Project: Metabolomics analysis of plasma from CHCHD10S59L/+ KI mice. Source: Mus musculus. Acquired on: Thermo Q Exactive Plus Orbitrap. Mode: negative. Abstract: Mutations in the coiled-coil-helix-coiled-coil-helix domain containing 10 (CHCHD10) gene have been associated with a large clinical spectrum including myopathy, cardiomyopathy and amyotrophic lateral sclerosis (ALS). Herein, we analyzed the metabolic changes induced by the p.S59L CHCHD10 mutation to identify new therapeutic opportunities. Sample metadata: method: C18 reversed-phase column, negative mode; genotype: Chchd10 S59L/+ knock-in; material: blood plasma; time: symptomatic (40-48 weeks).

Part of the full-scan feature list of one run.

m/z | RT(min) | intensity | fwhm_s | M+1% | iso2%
232.127 | 9.69 | 2.3e5 | 4 | - | -
270.021 | 9.69 | 2.3e5 | 3 | - | -
638.201 | 9.69 | 2.2e5 | 3 | 43 | -
153.091 | 9.69 | 2.2e5 | 2 | - | -
126.904 | 9.69 | 2.1e5 | 5 | - | -
421.172 | 9.69 | 2.1e5 | 3 | - | -
269.036 | 9.69 | 2.1e5 | 6 | - | -
457.123 | 9.69 | 2.0e5 | 2 | - | -
342.981 | 9.69 | 1.6e5 | 4 | - | -
323.060 | 9.69 | 1.5e5 | 6 | - | -
564.089 | 9.69 | 1.5e5 | 4 | - | -
197.082 | 9.69 | 1.3e5 | 7 | - | -
255.085 | 9.69 | 1.3e5 | 5 | - | -
58.004 | 9.69 | 1.1e5 | 4 | - | -
661.188 | 9.69 | 1.1e5 | 1 | - | -
177.040 | 9.69 | 1.1e5 | 5 | - | -
186.895 | 9.69 | 1.1e5 | 3 | - | -
455.101 | 9.69 | 8.7e4 | 2 | - | -
275.044 | 9.69 | 8.4e4 | 2 | - | -
58.003 | 9.69 | 7.0e4 | 4 | - | -
496.102 | 9.70 | 2.7e5 | 3 | - | -
84.989 | 9.70 | 2.6e5 | 57 | - | -
328.026 | 9.70 | 2.4e5 | 3 | - | -
667.202 | 9.70 | 1.9e5 | 3 | - | -
453.105 | 9.70 | 1.8e5 | 3 | - | -
375.203 | 9.70 | 1.6e5 | 4 | - | -
451.105 | 9.70 | 1.4e5 | 3 | - | -
162.048 | 9.70 | 1.2e5 | 21 | - | -
359.006 | 9.70 | 1.1e5 | 2 | - | -
321.992 | 9.70 | 9.7e4 | 5 | - | -
187.430 | 9.70 | 9.0e4 | 3 | - | -
143.070 | 9.70 | 6.2e4 | 2 | - | -
223.074 | 9.70 | 1.4e5 | 5 | - | -
372.013 | 9.70 | 1.0e5 | 5 | - | -
414.153 | 9.71 | 2.8e5 | 3 | - | -
431.122 | 9.71 | 2.7e5 | 2 | - | -
321.093 | 9.71 | 1.6e5 | 4 | - | -
141.091 | 9.71 | 1.6e5 | 4 | - | -
258.135 | 9.71 | 1.2e5 | 5 | - | -
499.108 | 9.71 | 1.2e5 | 3 | - | -
349.999 | 9.71 | 8.6e4 | 5 | - | -
424.998 | 9.71 | 7.7e4 | 6 | - | -
509.136 | 9.71 | 2.8e5 | 4 | - | -
660.184 | 9.71 | 2.0e5 | 3 | - | -
355.011 | 9.71 | 1.7e5 | 4 | - | -
673.218 | 9.71 | 1.7e5 | 3 | - | -
201.113 | 9.71 | 1.5e5 | 5 | - | -
193.071 | 9.71 | 1.5e5 | 19 | - | -
171.946 | 9.71 | 1.4e5 | 7 | - | -
329.009 | 9.71 | 1.2e5 | 3 | - | -
571.107 | 9.71 | 1.1e5 | 4 | - | -
227.052 | 9.71 | 1.1e5 | 2 | - | -
433.118 | 9.71 | 1.0e5 | 2 | - | -
187.300 | 9.71 | 9.1e4 | 3 | - | -
293.041 | 9.72 | 2.7e5 | 6 | - | -
137.023 | 9.72 | 1.4e5 | 27 | - | -
319.044 | 9.72 | 1.3e5 | 5 | - | -
401.009 | 9.72 | 1.2e5 | 6 | - | -
85.028 | 9.72 | 9.7e4 | 86 | - | -
159.978 | 9.72 | 7.6e4 | 1 | - | -
261.021 | 9.72 | 2.0e5 | 5 | - | -
175.097 | 9.72 | 1.9e5 | 23 | - | -
382.003 | 9.72 | 1.5e5 | 5 | - | -
740.171 | 9.72 | 1.1e5 | 2 | - | -
383.133 | 9.72 | 8.7e4 | 3 | - | -
340.041 | 9.73 | 1.9e5 | 5 | - | -
386.029 | 9.73 | 1.8e5 | 6 | - | -
467.995 | 9.73 | 1.5e5 | 7 | - | -
481.030 | 9.73 | 1.3e5 | 7 | - | -
363.014 | 9.73 | 1.1e5 | 5 | - | -
443.154 | 9.73 | 9.6e4 | 2 | - | -
99.007 | 9.73 | 9.4e4 | 2 | - | -
153.018 | 9.73 | 5.8e4 | 3 | - | -
187.163 | 9.73 | 2.8e5 | 5 | - | -
475.013 | 9.73 | 1.7e5 | 6 | - | -
317.125 | 9.73 | 1.5e5 | 8 | - | -
97.065 | 9.73 | 1.5e5 | 5 | - | -
247.053 | 9.73 | 1.2e5 | 4 | - | -
144.066 | 9.73 | 8.2e4 | 3 | - | -
295.017 | 9.73 | 6.3e4 | 2 | - | -
136.862 | 9.73 | 1.5e5 | 3 | - | -
577.123 | 9.73 | 1.1e5 | 5 | - | -
157.086 | 9.73 | 1.1e5 | 13 | - | -
172.097 | 9.73 | 7.5e4 | 5 | - | -
245.139 | 9.74 | 1.8e5 | 3 | - | -
361.029 | 9.74 | 1.3e5 | 6 | - | -
147.029 | 9.74 | 1.3e5 | 33 | - | -
129.054 | 9.74 | 9.0e4 | 2 | - | -
123.008 | 9.74 | 8.9e4 | 15 | - | -
131.070 | 9.74 | 7.9e4 | 3 | - | -
275.044 | 9.74 | 7.7e4 | 2 | - | -
359.006 | 9.74 | 7.5e4 | 2 | - | -
128.958 | 9.74 | 1.1e5 | 54 | - | -
229.108 | 9.74 | 7.9e4 | 2 | - | -
468.996 | 9.74 | 7.8e4 | 3 | - | -
92.928 | 9.74 | 6.8e4 | 2 | - | -
187.031 | 9.75 | 1.1e5 | 5 | - | -
140.985 | 9.75 | 1.1e5 | 41 | - | -
179.034 | 9.75 | 1.0e5 | 7 | - | -
146.922 | 9.75 | 8.0e4 | 1 | - | -
165.019 | 9.75 | 7.4e4 | 26 | - | -
240.124 | 9.75 | 7.3e4 | 2 | - | -
218.111 | 9.75 | 5.7e4 | 4 | - | -
341.161 | 9.75 | 5.4e4 | 5 | - | -
205.035 | 9.75 | 5.4e4 | 11 | - | -
543.000 | 9.75 | 9.0e4 | 4 | - | -
179.936 | 9.75 | 8.3e4 | 17 | - | -
403.013 | 9.75 | 7.5e4 | 2 | - | -
301.130 | 9.75 | 6.2e4 | 5 | - | -
175.060 | 9.76 | 8.3e4 | 4 | - | -
245.103 | 9.76 | 7.4e4 | 1 | - | -
549.017 | 9.76 | 6.8e4 | 2 | - | -
127.014 | 9.76 | 5.5e4 | 2 | - | -
257.103 | 9.76 | 1.3e5 | 6 | - | -
327.145 | 9.76 | 1.2e5 | 5 | - | -
198.936 | 9.76 | 9.6e4 | 12 | - | -
203.056 | 9.76 | 6.0e4 | 5 | - | -
215.993 | 9.76 | 5.5e4 | 6 | - | -
269.140 | 9.77 | 1.7e5 | 8 | - | -
122.893 | 9.77 | 6.0e4 | 3 | - | -
422.998 | 9.77 | 5.5e4 | 4 | - | -
233.931 | 9.77 | 1.4e5 | 34 | - | -
244.155 | 9.77 | 9.6e4 | 5 | - | -
118.991 | 9.77 | 5.9e4 | 3 | - | -
375.879 | 9.78 | 6.0e4 | 5 | - | -
289.130 | 9.78 | 5.4e4 | 6 | - | -
109.028 | 9.79 | 8.2e4 | 15 | - | -
146.922 | 9.79 | 9.4e4 | 3 | - | -
236.929 | 9.79 | 9.2e4 | 7 | - | -
215.129 | 9.79 | 8.8e4 | 3 | - | -
129.055 | 9.79 | 7.4e4 | 25 | - | -
163.941 | 9.79 | 5.7e4 | 25 | - | -
165.978 | 9.80 | 2.8e5 | 14 | - | -
117.018 | 9.80 | 2.2e5 | 76 | - | -
314.198 | 9.80 | 6.5e4 | 3 | - | -
204.966 | 9.80 | 6.0e4 | 33 | - | -
127.075 | 9.80 | 5.9e4 | 5 | - | -
277.106 | 9.80 | 1.7e5 | 4 | - | -
222.950 | 9.80 | 8.8e4 | 6 | - | -
375.065 | 9.80 | 5.9e4 | 5 | - | -
226.145 | 9.80 | 5.6e4 | 3 | - | -
189.113 | 9.81 | 1.2e5 | 5 | - | -
59.984 | 9.81 | 1.2e5 | 240 | - | -
257.140 | 9.81 | 1.0e5 | 4 | - | -
303.055 | 9.81 | 7.2e4 | 4 | - | -
241.072 | 9.81 | 6.2e4 | 6 | - | -
174.886 | 9.81 | 5.6e4 | 6 | - | -
307.078 | 9.81 | 1.9e5 | 4 | - | -
225.897 | 9.81 | 1.4e5 | 28 | - | -
348.052 | 9.81 | 1.2e5 | 5 | - | -
156.894 | 9.81 | 5.5e4 | 53 | - | -
281.101 | 9.81 | 1.4e5 | 4 | - | -
287.150 | 9.81 | 1.0e5 | 5 | - | -
162.893 | 9.81 | 7.5e4 | 13 | - | -
271.029 | 9.81 | 6.5e4 | 4 | - | -
339.104 | 9.82 | 1.6e5 | 4 | - | -
301.061 | 9.82 | 1.4e5 | 5 | - | -
352.854 | 9.82 | 8.6e4 | 18 | - | -
369.048 | 9.82 | 8.3e4 | 4 | - | -
160.892 | 9.82 | 5.9e4 | 11 | - | -
315.146 | 9.82 | 9.6e4 | 6 | - | -
146.923 | 9.82 | 8.9e4 | 5 | - | -
285.146 | 9.83 | 1.4e5 | 3 | - | -
205.935 | 9.83 | 5.8e4 | 10 | - | -
203.092 | 9.83 | 5.4e4 | 27 | - | -
127.039 | 9.83 | 6.5e4 | 8 | - | -
213.074 | 9.84 | 1.4e5 | 11 | - | -
101.023 | 9.84 | 2.8e5 | 4 | - | -
461.167 | 9.84 | 1.5e5 | 3 | - | -
170.832 | 9.84 | 6.2e4 | 11 | - | -
331.140 | 9.84 | 5.8e4 | 8 | - | -
263.052 | 9.85 | 9.0e4 | 36 | - | -
201.076 | 9.85 | 5.9e4 | 13 | - | -
395.064 | 9.85 | 5.4e4 | 4 | - | -
333.094 | 9.86 | 2.1e5 | 3 | - | -
279.085 | 9.86 | 1.4e5 | 4 | - | -
401.081 | 9.86 | 7.7e4 | 3 | - | -
167.107 | 9.86 | 1.7e5 | 4 | - | -
225.113 | 9.86 | 7.3e4 | 5 | - | -
327.077 | 9.87 | 8.8e4 | 3 | - | -
146.089 | 9.87 | 7.7e4 | 8 | - | -
240.124 | 9.87 | 7.8e4 | 7 | - | -
217.144 | 9.87 | 5.4e4 | 3 | - | -
289.935 | 9.88 | 7.9e4 | 47 | - | -
231.160 | 9.89 | 8.1e4 | 5 | - | -
261.851 | 9.89 | 9.1e4 | 25 | - | -
309.094 | 9.89 | 6.0e4 | 3 | - | -
136.871 | 9.89 | 5.9e4 | 14 | - | -
92.928 | 9.90 | 9.6e4 | 13 | - | -
285.909 | 9.90 | 8.0e4 | 28 | - | -
152.034 | 9.90 | 7.8e4 | 13 | - | -
200.129 | 9.91 | 1.5e5 | 4 | - | -
114.989 | 9.91 | 1.1e5 | 12 | - | -
178.977 | 9.91 | 9.8e4 | 35 | - | -
353.161 | 9.92 | 6.0e4 | 5 | - | -
154.932 | 9.92 | 8.2e4 | 16 | - | -
265.117 | 9.92 | 6.9e4 | 3 | - | -
227.129 | 9.93 | 1.2e5 | 5 | - | -
319.117 | 9.93 | 9.3e4 | 3 | - | -
269.151 | 9.94 | 1.3e5 | 3 | - | -
243.135 | 9.94 | 9.6e4 | 3 | - | -
211.134 | 9.94 | 6.2e4 | 4 | - | -
364.136 | 9.94 | 5.3e4 | 4 | - | -
296.148 | 9.95 | 2.2e5 | 3 | 20 | -
215.092 | 9.95 | 9.9e4 | 10 | - | -
245.140 | 9.95 | 9.9e4 | 5 | - | -
267.085 | 9.95 | 9.8e4 | 3 | - | -
167.107 | 9.97 | 1.7e5 | 4 | - | -
211.918 | 9.97 | 1.3e5 | 57 | - | -
198.922 | 9.97 | 8.7e4 | 52 | - | -
279.122 | 9.97 | 8.3e4 | 6 | - | -
272.151 | 9.98 | 1.4e5 | 5 | - | -
231.160 | 9.98 | 8.1e4 | 3 | - | -
256.847 | 9.98 | 5.3e4 | 18 | - | -
397.148 | 9.98 | 1.7e5 | 4 | - | -
271.119 | 9.99 | 1.8e5 | 5 | - | -
134.874 | 9.99 | 5.5e4 | 30 | - | -
327.145 | 9.99 | 6.1e4 | 7 | - | -
61.987 | 10.00 | 2.8e5 | 2 | - | -
258.171 | 10.00 | 1.4e5 | 5 | - | -
271.167 | 10.01 | 6.2e4 | 4 | - | -
289.166 | 10.02 | 9.0e4 | 3 | - | -
301.166 | 10.02 | 1.0e5 | 4 | - | -
242.140 | 10.02 | 8.5e4 | 7 | - | -
138.019 | 10.02 | 5.7e4 | 24 | - | -
428.227 | 10.03 | 5.7e4 | 3 | - | -
229.144 | 10.03 | 1.1e5 | 4 | - | -
247.155 | 10.04 | 1.6e5 | 3 | - | -
293.101 | 10.04 | 1.2e5 | 4 | - | -
351.905 | 10.04 | 5.6e4 | 15 | - | -
365.888 | 10.04 | 1.1e5 | 71 | - | -
253.106 | 10.04 | 7.8e4 | 5 | - | -
385.187 | 10.04 | 7.3e4 | 3 | - | -
291.884 | 10.04 | 7.1e4 | 30 | - | -
146.923 | 10.05 | 7.7e4 | 5 | - | -
575.329 | 10.05 | 8.4e4 | 2 | - | -
303.182 | 10.05 | 5.9e4 | 3 | - | -
343.138 | 10.06 | 1.2e5 | 5 | - | -
232.127 | 10.06 | 5.7e4 | 7 | - | -
199.097 | 10.06 | 1.8e5 | 5 | - | -
155.107 | 10.06 | 6.6e4 | 3 | - | -
344.103 | 10.06 | 6.0e4 | 4 | - | -
197.118 | 10.06 | 5.6e4 | 2 | - | -
497.165 | 10.06 | 5.5e4 | 3 | - | -
113.023 | 10.06 | 2.7e5 | 242 | - | -
350.120 | 10.06 | 1.7e5 | 3 | - | -
193.951 | 10.06 | 1.5e5 | 65 | - | -
129.975 | 10.06 | 1.2e5 | 33 | - | -
359.172 | 10.06 | 8.7e4 | 8 | - | -
418.108 | 10.07 | 6.6e4 | 3 | - | -
135.894 | 10.07 | 5.5e4 | 27 | - | -
223.061 | 10.07 | 6.6e4 | 13 | - | -
213.915 | 10.08 | 5.3e4 | 28 | - | -
325.177 | 10.08 | 1.3e5 | 4 | 26 | -
343.177 | 10.08 | 1.1e5 | 13 | 25 | -
91.002 | 10.08 | 7.2e4 | 3 | - | -
92.928 | 10.09 | 1.1e5 | 17 | - | -
236.127 | 10.09 | 8.0e4 | 3 | - | -
227.090 | 10.10 | 2.1e5 | 4 | - | -
331.140 | 10.10 | 1.1e5 | 10 | - | -
189.113 | 10.10 | 7.5e4 | 5 | - | -
307.117 | 10.11 | 1.9e5 | 3 | - | -
267.085 | 10.12 | 1.0e5 | 4 | - | -
319.140 | 10.12 | 7.9e4 | 4 | - | -
329.099 | 10.12 | 6.5e4 | 4 | - | -
338.159 | 10.12 | 7.1e4 | 4 | - | -
157.011 | 10.13 | 2.6e5 | 156 | - | -
118.965 | 10.13 | 6.5e4 | 26 | - | -
279.122 | 10.14 | 1.1e5 | 4 | - | -
207.066 | 10.14 | 9.0e4 | 7 | - | -
281.101 | 10.14 | 7.6e4 | 5 | - | -
163.897 | 10.14 | 7.5e4 | 30 | - | -
427.859 | 10.14 | 7.2e4 | 7 | - | -
187.061 | 10.14 | 6.0e4 | 18 | - | -
286.167 | 10.14 | 1.3e5 | 6 | - | -
151.039 | 10.14 | 5.9e4 | 14 | - | -
181.048 | 10.14 | 5.8e4 | 7 | - | -
180.899 | 10.14 | 5.4e4 | 19 | - | -
259.155 | 10.14 | 1.3e5 | 4 | - | -
341.161 | 10.14 | 9.7e4 | 4 | - | -
227.038 | 10.14 | 9.2e4 | 8 | - | -
576.865 | 10.14 | 5.5e4 | 11 | - | -
357.204 | 10.16 | 1.5e5 | 6 | 22 | -
146.923 | 10.16 | 8.3e4 | 10 | - | -
272.151 | 10.16 | 8.3e4 | 5 | - | -
353.161 | 10.16 | 7.2e4 | 5 | - | -
439.889 | 10.17 | 8.5e4 | 3 | - | -
428.227 | 10.18 | 2.1e5 | 3 | 23 | -
193.050 | 10.18 | 8.9e4 | 9 | - | -
221.058 | 10.18 | 2.7e5 | 4 | - | -
99.007 | 10.18 | 1.0e5 | 93 | - | -
311.151 | 10.18 | 2.2e5 | 4 | - | -
243.041 | 10.18 | 1.0e5 | 3 | - | -
223.056 | 10.18 | 9.2e4 | 4 | - | -
115.932 | 10.18 | 8.5e4 | 1 | - | -
231.160 | 10.18 | 8.3e4 | 3 | - | -
102.948 | 10.18 | 7.6e4 | 11 | - | -
112.997 | 10.18 | 7.1e4 | 1 | - | -
359.872 | 10.19 | 7.2e4 | 38 | - | -
256.127 | 10.19 | 6.3e4 | 2 | - | -
266.919 | 10.19 | 5.4e4 | 20 | - | -
371.901 | 10.19 | 1.8e5 | 32 | - | -
319.177 | 10.19 | 6.7e4 | 3 | - | -
343.213 | 10.19 | 5.4e4 | 6 | - | -
141.091 | 10.20 | 8.5e4 | 5 | - | -
316.213 | 10.20 | 1.4e5 | 8 | - | -
185.081 | 10.21 | 1.6e5 | 5 | - | -
427.097 | 10.21 | 5.9e4 | 4 | - | -
359.109 | 10.22 | 1.7e5 | 4 | - | -
218.982 | 10.22 | 1.3e5 | 72 | - | -
317.161 | 10.22 | 7.8e4 | 3 | - | -
353.092 | 10.22 | 6.1e4 | 4 | - | -
100.925 | 10.22 | 1.9e5 | 33 | - | -
267.122 | 10.22 | 1.0e5 | 3 | - | -
259.155 | 10.23 | 2.5e5 | 4 | - | -
331.177 | 10.23 | 1.0e5 | 8 | - | -
211.134 | 10.24 | 9.8e4 | 6 | - | -
355.177 | 10.24 | 6.8e4 | 6 | - | -
146.922 | 10.24 | 9.0e4 | 1 | - | -
315.182 | 10.24 | 6.7e4 | 5 | - | -
239.090 | 10.24 | 6.3e4 | 6 | - | -
663.382 | 10.25 | 9.0e4 | 3 | - | -
229.144 | 10.25 | 8.4e4 | 7 | - | -
433.875 | 10.25 | 5.4e4 | 17 | - | -
307.117 | 10.26 | 1.5e5 | 3 | 22 | -
363.104 | 10.27 | 9.1e4 | 4 | - | -
299.045 | 10.27 | 6.7e4 | 8 | - | -
229.003 | 10.27 | 5.7e4 | 10 | - | -
146.922 | 10.27 | 7.6e4 | 2 | - | -
256.156 | 10.28 | 1.6e5 | 52 | - | -
427.058 | 10.28 | 2.3e5 | 4 | 19 | -
301.038 | 10.28 | 1.1e5 | 4 | - | -
371.026 | 10.28 | 7.2e4 | 3 | - | -
307.057 | 10.28 | 7.1e4 | 4 | - | -
425.217 | 10.29 | 2.2e5 | 3 | - | -
349.042 | 10.29 | 1.1e5 | 3 | - | -
360.074 | 10.29 | 9.9e4 | 4 | - | -
269.089 | 10.29 | 8.7e4 | 3 | - | -
400.044 | 10.29 | 6.8e4 | 3 | - | -
369.026 | 10.29 | 6.7e4 | 3 | - | -
323.021 | 10.29 | 2.5e5 | 3 | 19 | -
281.054 | 10.29 | 1.9e5 | 4 | - | -
332.057 | 10.29 | 1.5e5 | 3 | - | -
469.181 | 10.29 | 1.1e5 | 2 | - | -
495.046 | 10.29 | 9.9e4 | 5 | - | -
303.039 | 10.29 | 9.3e4 | 3 | - | -
259.072 | 10.29 | 7.8e4 | 3 | - | -
557.016 | 10.29 | 7.6e4 | 3 | - | -
337.076 | 10.29 | 5.8e4 | 4 | - | -
239.069 | 10.30 | 1.5e5 | 4 | - | -
305.034 | 10.30 | 5.5e4 | 3 | - | -
482.011 | 10.30 | 5.4e4 | 3 | - | -
346.036 | 10.30 | 1.9e5 | 4 | 18 | -
447.198 | 10.30 | 1.9e5 | 3 | 25 | -
363.014 | 10.30 | 1.2e5 | 4 | - | -
303.145 | 10.30 | 1.0e5 | 10 | - | -
284.187 | 10.30 | 7.5e4 | 2 | - | -
411.201 | 10.30 | 5.5e4 | 4 | - | -
421.041 | 10.30 | 2.2e5 | 4 | - | -
258.171 | 10.30 | 1.5e5 | 6 | - | -
286.069 | 10.30 | 1.0e5 | 4 | - | -
215.129 | 10.30 | 7.6e4 | 5 | - | -
72.992 | 10.30 | 6.9e4 | 8 | - | -
283.051 | 10.30 | 6.2e4 | 3 | - | -
232.127 | 10.31 | 1.6e5 | 7 | - | -
217.144 | 10.31 | 9.0e4 | 3 | - | -
414.024 | 10.31 | 5.4e4 | 4 | - | -
489.029 | 10.31 | 1.2e5 | 4 | - | -
287.151 | 10.31 | 9.3e4 | 5 | - | -
320.887 | 10.31 | 7.5e4 | 2 | - | -
189.113 | 10.31 | 5.8e4 | 7 | - | -
299.112 | 10.32 | 1.7e5 | 8 | - | -
116.940 | 10.32 | 5.5e4 | 3 | - | -
329.161 | 10.33 | 1.4e5 | 9 | - | -
381.192 | 10.33 | 1.1e5 | 4 | - | -
707.408 | 10.33 | 7.3e4 | 4 | 53 | -
367.099 | 10.33 | 6.1e4 | 3 | - | -
321.192 | 10.33 | 5.8e4 | 7 | - | -
159.893 | 10.33 | 5.3e4 | 7 | - | -
427.097 | 10.34 | 6.0e4 | 4 | - | -
253.145 | 10.34 | 2.8e5 | 3 | - | -
353.092 | 10.34 | 8.4e4 | 3 | - | -
115.887 | 10.34 | 5.3e4 | 7 | - | -
359.109 | 10.35 | 1.8e5 | 3 | 17 | -
321.132 | 10.35 | 6.1e4 | 4 | - | -
357.065 | 10.35 | 5.5e4 | 3 | - | -
343.177 | 10.35 | 7.7e4 | 9 | - | -
411.164 | 10.35 | 6.1e4 | 9 | - | -
389.182 | 10.35 | 2.6e5 | 4 | 22 | -
205.035 | 10.36 | 5.7e4 | 18 | - | -
279.122 | 10.36 | 5.7e4 | 5 | - | -
241.072 | 10.36 | 6.3e4 | 38 | - | -
271.156 | 10.37 | 2.6e5 | 8 | 19 | -
293.138 | 10.37 | 5.9e4 | 4 | - | -
196.022 | 10.38 | 6.3e4 | 14 | - | -
231.160 | 10.39 | 8.8e4 | 5 | - | -
345.156 | 10.39 | 9.6e4 | 5 | - | -
207.967 | 10.40 | 1.4e5 | 159 | - | -
166.924 | 10.40 | 1.9e5 | 239 | - | -
253.106 | 10.40 | 1.5e5 | 4 | - | -
